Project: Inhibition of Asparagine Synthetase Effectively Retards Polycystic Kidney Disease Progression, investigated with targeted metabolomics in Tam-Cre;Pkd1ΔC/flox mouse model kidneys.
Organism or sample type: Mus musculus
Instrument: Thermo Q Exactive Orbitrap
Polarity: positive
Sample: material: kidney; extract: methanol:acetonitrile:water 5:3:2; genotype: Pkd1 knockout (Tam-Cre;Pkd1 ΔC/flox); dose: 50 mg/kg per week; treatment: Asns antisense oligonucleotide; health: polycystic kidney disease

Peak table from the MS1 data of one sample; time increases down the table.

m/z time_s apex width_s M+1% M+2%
82.014 35 6.5e5 1 - -
184.986 35 5.4e5 2 - -
71.529 35 3.9e5 1 - -
142.590 35 2.9e5 2 - -
195.025 35 9.7e4 2 - -
85.089 35 9.7e4 2 - -
227.945 35 9.6e4 2 - -
74.033 35 9.9e5 2 - -
92.040 35 7.0e5 2 - -
272.942 35 4.4e5 2 - -
103.053 35 4.4e5 2 - -
170.041 35 3.9e5 2 - -
170.445 35 3.5e5 3 - -
250.960 35 2.4e5 2 19 -
284.021 35 1.9e5 2 - -
178.108 35 1.6e5 2 - -
75.032 35 1.5e5 2 - -
273.950 35 1.3e5 2 - -
93.039 35 1.3e5 2 - -
165.051 35 1.1e5 2 - -
185.103 35 1.1e5 2 - -
309.974 35 1.1e5 2 - -
93.602 35 1.0e5 2 - -
172.039 35 8.2e4 1 - -
160.181 35 8.1e4 2 - -
283.026 35 7.9e4 1 - -
199.611 35 7.8e4 2 - -
299.964 35 7.4e4 2 - -
90.047 35 7.3e4 1 - -
86.993 35 7.0e4 2 - -
159.962 35 6.9e4 19 - -
100.025 35 1.2e6 2 - -
223.989 35 1.2e6 2 19 27
169.046 35 8.8e5 2 9 15
141.051 35 7.1e5 2 - -
146.030 35 6.3e5 2 13 16
149.597 35 5.4e5 2 - -
203.467 35 3.9e5 2 43 -
85.045 35 3.5e5 2 - -
97.053 35 3.1e5 2 - -
